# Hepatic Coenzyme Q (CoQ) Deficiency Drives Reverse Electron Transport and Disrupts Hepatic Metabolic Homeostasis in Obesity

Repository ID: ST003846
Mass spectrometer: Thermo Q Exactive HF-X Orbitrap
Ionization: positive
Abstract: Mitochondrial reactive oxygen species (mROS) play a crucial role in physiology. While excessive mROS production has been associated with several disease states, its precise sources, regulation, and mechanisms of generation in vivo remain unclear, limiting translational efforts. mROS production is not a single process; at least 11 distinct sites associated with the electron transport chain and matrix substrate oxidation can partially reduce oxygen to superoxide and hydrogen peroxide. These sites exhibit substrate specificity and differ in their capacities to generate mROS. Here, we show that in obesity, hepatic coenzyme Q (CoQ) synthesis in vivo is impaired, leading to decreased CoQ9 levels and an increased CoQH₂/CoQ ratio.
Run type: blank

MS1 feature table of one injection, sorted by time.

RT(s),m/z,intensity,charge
606,280.926,9.2e3,-
607,300.127,4.0e4,-
607,283.045,1.3e4,-
607,262.192,1.3e4,-
607,140.999,1.3e4,-
607,226.108,1.2e4,-
607,186.186,1.2e4,-
607,325.144,1.2e4,-
607,224.128,1.1e4,-
607,410.852,9.9e3,-
607,184.145,9.6e3,-
607,403.151,8.5e3,-
609,316.212,1.4e4,-
610,130.106,1.2e4,-
610,125.071,1.2e4,-
610,295.098,1.1e4,-
610,145.097,9.1e3,-
611,109.102,1.5e4,-
611,152.107,1.2e4,-
613,233.202,1.4e4,-
613,131.118,1.4e4,-
613,353.267,1.0e4,-
615,195.074,1.7e4,-
615,424.865,1.3e4,-
615,434.813,1.0e4,-
615,139.988,1.0e4,-
615,263.985,9.5e3,-
617,298.111,1.2e4,-
617,223.116,1.2e4,-
617,234.197,1.2e4,-
617,450.844,1.1e4,-
618,195.172,1.9e4,-
618,195.100,1.6e4,-
618,236.128,1.6e4,-
618,231.084,1.2e4,-
618,197.989,1.1e4,-
618,441.298,1.0e4,-
620,161.024,1.1e4,-
620,199.170,1.0e4,-
620,310.132,1.0e4,-
620,174.973,9.3e3,-
621,183.025,1.5e4,-
621,244.191,1.4e4,-
621,143.082,1.3e4,-
621,325.144,1.3e4,-
621,380.901,1.3e4,-
621,449.338,9.9e3,-
621,148.096,9.3e3,-
623,149.129,2.6e4,-
623,145.015,1.6e4,-
623,182.118,1.5e4,-
623,213.970,1.4e4,-
623,195.174,1.2e4,-
623,425.288,1.2e4,-
623,143.118,1.1e4,-
623,101.060,1.0e4,-
623,130.106,1.0e4,-
624,275.095,1.5e4,-
624,209.102,1.4e4,-
624,384.977,1.2e4,-
624,238.192,1.1e4,-
624,146.948,1.0e4,-
625,293.209,1.6e4,-
625,170.097,1.3e4,-
625,175.083,1.3e4,-
625,251.047,1.1e4,-
625,157.029,9.8e3,-
627,144.951,2.2e4,-
627,380.875,1.9e4,-
627,97.065,1.5e4,-
627,382.301,1.3e4,-
627,167.049,1.3e4,-
627,359.372,1.0e4,-
628,180.102,2.9e4,-
628,153.101,1.8e4,-
628,501.199,1.6e4,-
628,94.066,1.6e4,-
628,352.876,1.4e4,-
628,236.897,1.4e4,-
628,127.076,1.3e4,-
628,198.160,1.1e4,-
628,166.052,1.1e4,-
628,272.186,1.0e4,-
628,300.885,8.8e3,-
629,336.153,1.6e4,-
629,279.942,1.5e4,-
629,441.298,1.2e4,-
629,222.080,1.1e4,-
629,210.957,1.1e4,-
629,242.175,1.1e4,-
629,234.913,1.0e4,-
629,139.988,1.0e4,-
631,486.865,1.6e4,-
631,111.056,1.3e4,-
631,226.180,1.2e4,-
631,240.005,1.2e4,-
631,242.106,1.1e4,-
631,241.105,9.7e3,-
631,275.945,8.1e3,-
632,182.082,1.1e4,-
632,288.290,1.0e4,-
632,229.034,9.4e3,-
634,186.996,1.5e4,-
634,278.904,1.3e4,-
634,186.058,1.0e4,-
635,199.009,1.4e4,-
635,240.919,1.2e4,-
635,181.982,1.0e4,-
636,122.970,1.5e4,-
636,184.920,1.4e4,-
636,183.063,1.1e4,-
636,212.165,1.0e4,-
638,233.202,1.6e4,-
638,344.114,1.4e4,-
638,150.113,1.4e4,-
638,172.147,1.0e4,-
639,222.074,1.7e4,-
639,157.123,1.4e4,-
639,114.070,1.2e4,-
639,266.120,1.1e4,-
639,243.183,9.8e3,-
639,434.813,9.6e3,-
640,432.900,1.6e4,-
640,164.921,1.2e4,-
640,109.102,1.1e4,-
642,145.015,2.0e4,-
642,236.129,1.4e4,-
642,229.236,1.3e4,-
642,273.167,1.2e4,-
642,121.029,1.2e4,-
642,145.097,1.0e4,-
643,280.926,1.1e4,-
643,224.128,9.6e3,-
645,195.100,1.3e4,-
645,275.258,9.1e3,-
646,456.861,1.7e4,-
646,368.841,1.5e4,-
646,290.885,1.3e4,-
646,158.097,1.1e4,-
646,242.157,9.0e3,-
649,80.050,2.0e4,-
649,129.957,1.5e4,-
649,302.103,1.5e4,-
649,464.883,1.1e4,-
649,148.095,1.1e4,-
650,332.953,1.0e4,-
650,444.932,7.9e3,-
651,215.126,1.7e4,-
651,147.013,9.7e3,-
651,141.066,9.2e3,-
653,130.098,1.1e4,-
653,234.913,9.7e3,-
653,288.290,8.6e3,-
654,181.974,1.1e4,-
655,234.197,1.2e4,-
655,150.128,9.0e3,-
655,166.134,7.4e3,-
657,195.073,1.8e4,-
657,145.097,1.2e4,-
657,243.183,1.1e4,-
657,206.166,1.1e4,-
657,255.981,1.0e4,-
658,101.060,1.0e4,-
658,222.149,9.6e3,-
660,520.333,1.6e4,-
660,207.150,1.4e4,-
660,175.986,1.3e4,-
660,225.197,1.1e4,-
661,125.071,1.0e4,-
661,371.197,9.5e3,-
661,480.849,9.2e3,-
663,336.129,1.9e4,-
663,486.865,1.5e4,-
663,226.108,1.4e4,-
663,241.050,1.3e4,-
663,429.241,1.2e4,-
663,99.979,1.1e4,-
663,154.123,8.5e3,-
664,359.372,1.2e4,-
664,158.097,1.0e4,-
664,492.855,9.2e3,-
664,295.098,8.8e3,-
665,114.069,1.0e4,-
665,131.163,9.3e3,-
665,330.987,8.5e3,-
667,434.813,1.1e4,-
667,108.081,9.8e3,-
667,110.061,8.6e3,-
670,264.955,1.8e4,-
670,170.097,1.5e4,-
670,114.114,1.3e4,-
670,148.095,1.0e4,-
670,200.201,9.9e3,-
670,316.212,9.6e3,-
671,170.118,1.1e4,-
671,222.080,9.3e3,-
673,189.010,2.7e4,-
673,302.104,1.3e4,-
673,288.290,1.1e4,-
673,117.091,9.2e3,-
673,338.968,8.9e3,-
673,394.887,8.7e3,-
674,176.984,1.3e4,-
674,114.069,1.1e4,-
674,188.958,1.0e4,-
674,98.061,8.9e3,-
675,257.073,1.4e4,-
675,464.883,1.1e4,-
675,332.953,1.1e4,-
675,199.145,1.1e4,-
675,378.961,7.5e3,-
676,239.217,1.5e4,-
676,147.013,1.1e4,-
676,210.957,1.1e4,-
676,338.163,1.1e4,-
676,251.047,9.2e3,-
676,186.186,8.1e3,-
678,198.160,1.1e4,-
678,182.191,8.6e3,-
679,152.949,2.0e4,-
679,222.149,9.5e3,-
680,150.113,1.4e4,-
680,184.920,1.3e4,-
680,97.065,1.1e4,-
680,148.112,1.1e4,-
680,130.106,8.3e3,-
682,90.527,3.2e4,-
682,275.095,1.1e4,-
683,180.063,1.7e4,-
683,243.183,1.5e4,-
683,265.887,1.5e4,-
683,477.311,1.4e4,-
683,244.191,1.4e4,-
683,239.089,9.6e3,-
683,264.943,8.5e3,-
685,232.170,2.2e4,-
685,252.940,2.1e4,-
685,278.904,1.5e4,-
685,380.901,1.3e4,-
685,240.919,1.3e4,-
685,252.207,1.3e4,-
685,114.069,1.3e4,-
685,228.196,1.2e4,-
685,203.035,1.2e4,-
685,185.081,1.2e4,-
685,480.823,9.7e3,-
685,314.142,8.9e3,-
686,179.126,2.4e4,-
686,418.848,1.5e4,-
686,325.144,1.4e4,-
686,164.921,1.3e4,-
686,151.087,1.2e4,-
686,183.025,1.2e4,-
686,116.002,1.1e4,-
686,258.180,1.1e4,-
687,147.013,1.2e4,-
687,263.135,1.2e4,-
687,266.106,1.2e4,-
687,371.197,1.1e4,-
689,133.076,2.1e4,-
689,95.061,1.8e4,-
689,233.202,1.4e4,-
689,344.114,1.2e4,-
689,210.110,1.1e4,-
690,94.066,1.6e4,-
690,122.970,1.1e4,-
690,184.046,9.7e3,-
690,380.859,8.7e3,-
691,219.109,1.6e4,-
691,408.939,1.4e4,-
691,183.150,1.4e4,-
691,148.096,1.4e4,-
691,116.097,1.3e4,-
691,188.092,1.2e4,-
691,109.102,1.2e4,-
691,284.868,1.1e4,-
691,125.071,1.0e4,-
691,95.086,9.9e3,-
693,241.156,2.2e4,-
693,278.938,2.1e4,-
693,136.950,1.6e4,-
693,234.913,8.6e3,-
694,322.848,3.2e4,-
694,345.003,1.9e4,-
694,206.067,1.9e4,-
694,388.342,1.8e4,-
694,132.102,1.5e4,-
694,109.077,1.2e4,-
695,145.097,1.4e4,-
695,189.998,1.1e4,-
695,148.112,9.9e3,-
697,186.186,1.3e4,-
697,346.132,1.1e4,-
698,211.181,2.4e4,-
698,429.241,1.2e4,-
698,222.149,1.2e4,-
698,316.905,1.1e4,-
698,182.166,1.0e4,-
698,241.105,9.2e3,-
700,220.895,3.5e4,-
700,199.170,1.7e4,-
700,434.813,1.7e4,-
700,401.174,1.7e4,-
700,215.126,1.7e4,-
700,223.097,1.6e4,-
700,219.186,1.5e4,-
700,297.203,1.5e4,-
700,283.045,1.4e4,-
700,223.116,1.4e4,-
700,157.123,1.4e4,-
700,170.118,1.3e4,-
700,338.968,1.2e4,-
700,84.912,7.6e3,-
701,326.844,2.3e4,-
701,359.372,1.4e4,-
701,263.101,9.7e3,-
701,350.187,9.5e3,-
702,410.852,1.4e4,-
702,118.123,1.4e4,-
702,316.212,1.4e4,-
702,70.066,1.2e4,-
702,353.267,1.1e4,-
702,273.168,1.0e4,-
702,110.061,8.6e3,-
702,239.998,8.1e3,-
704,293.209,1.2e4,-
704,161.024,1.0e4,-
704,234.913,8.6e3,-
705,226.181,1.3e4,-
705,211.095,1.2e4,-
705,224.129,9.9e3,-
705,248.095,9.5e3,-
706,172.989,1.6e4,-
706,274.894,1.5e4,-
706,280.926,1.5e4,-
706,140.999,1.4e4,-
706,196.885,1.3e4,-
706,190.958,1.0e4,-
706,184.046,1.0e4,-
706,72.045,9.1e3,-
706,325.144,8.9e3,-
708,145.014,2.2e4,-
708,302.103,1.8e4,-
708,150.113,1.2e4,-
708,182.082,1.0e4,-
709,213.153,2.1e4,-
709,114.114,1.3e4,-
709,181.982,1.1e4,-
709,120.983,1.1e4,-
709,477.311,9.5e3,-
709,418.848,9.5e3,-
710,196.181,1.8e4,-
710,144.951,1.8e4,-
710,425.288,1.7e4,-
710,75.101,1.6e4,-
710,242.106,1.1e4,-
712,293.103,2.4e4,-
712,449.338,1.8e4,-
712,222.074,1.3e4,-
712,148.112,8.6e3,-
712,255.981,8.1e3,-
713,199.009,1.3e4,-
713,152.127,1.2e4,-
713,176.984,1.2e4,-
713,336.153,1.2e4,-
713,114.068,1.1e4,-
713,198.160,9.4e3,-
714,197.130,2.3e4,-
715,131.118,1.4e4,-
715,238.192,1.2e4,-
715,172.147,9.4e3,-
717,229.034,1.1e4,-
717,316.905,1.1e4,-
717,188.958,1.0e4,-
717,290.885,1.0e4,-
717,295.098,1.0e4,-
718,169.127,2.1e4,-
718,262.192,1.4e4,-
718,116.002,1.3e4,-
718,281.922,1.1e4,-
720,266.106,1.0e4,-
720,153.139,1.0e4,-
721,250.942,2.5e4,-
721,225.197,1.3e4,-
721,158.097,1.1e4,-
722,317.116,1.4e4,-
722,283.045,1.0e4,-
724,114.069,1.3e4,-
724,252.207,1.2e4,-
724,275.258,1.1e4,-
724,96.045,1.0e4,-
725,214.896,1.8e4,-
725,125.071,1.3e4,-
725,277.202,1.2e4,-
726,218.896,1.7e4,-
726,188.092,1.2e4,-
728,242.054,4.1e4,-
728,150.113,1.5e4,-
728,399.347,1.4e4,-
728,101.060,1.2e4,-
